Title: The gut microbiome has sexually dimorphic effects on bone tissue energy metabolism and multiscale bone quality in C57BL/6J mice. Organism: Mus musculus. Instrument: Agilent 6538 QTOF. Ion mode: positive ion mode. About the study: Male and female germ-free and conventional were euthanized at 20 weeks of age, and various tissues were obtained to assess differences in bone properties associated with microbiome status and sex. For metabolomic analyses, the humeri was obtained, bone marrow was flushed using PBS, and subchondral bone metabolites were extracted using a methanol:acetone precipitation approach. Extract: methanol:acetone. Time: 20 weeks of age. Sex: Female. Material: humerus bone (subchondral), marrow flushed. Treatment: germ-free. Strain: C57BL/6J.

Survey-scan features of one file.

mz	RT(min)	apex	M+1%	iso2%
307.858	22.09	2.1e3	-	-
395.830	22.09	2.0e3	-	-
565.779	22.09	1.4e3	-	-
269.860	22.09	1.3e3	-	-
480.811	22.09	1.3e3	-	-
132.063	22.09	1.2e3	-	-
308.859	22.12	4.3e3	-	-
165.922	22.12	3.3e3	-	-
281.839	22.12	2.3e3	-	-
124.509	22.12	2.2e3	-	-
310.855	22.14	3.1e3	-	-
318.884	22.16	1.8e3	-	-
386.873	22.16	1.8e3	-	-
260.925	22.16	1.6e3	-	-
124.369	22.18	4.1e3	-	-
124.388	22.18	3.4e3	-	-
124.427	22.18	3.0e3	-	-
175.118	22.18	2.6e3	-	-
133.072	22.18	2.4e3	-	-
148.089	22.18	2.3e3	-	-
174.143	22.21	4.6e3	-	-
124.396	22.21	3.7e3	-	-
116.106	22.21	2.3e3	-	-
245.127	22.21	2.2e3	-	-
124.637	22.21	1.7e3	-	-
175.952	22.23	2.6e3	-	-
301.134	22.23	2.0e3	-	-
172.089	22.23	1.8e3	-	-
153.116	22.25	3.2e3	-	-
161.106	22.25	2.5e3	-	-
338.337	22.25	2.0e3	-	-
437.183	22.28	7.5e3	-	-
124.443	22.28	2.6e3	-	-
215.119	22.30	3.9e3	-	-
233.906	22.30	3.4e3	-	-
453.164	22.30	2.3e3	-	-
151.121	22.32	3.4e3	-	-
206.890	22.32	3.1e3	-	-
331.204	22.32	2.0e3	-	-
389.243	22.34	2.5e3	-	-
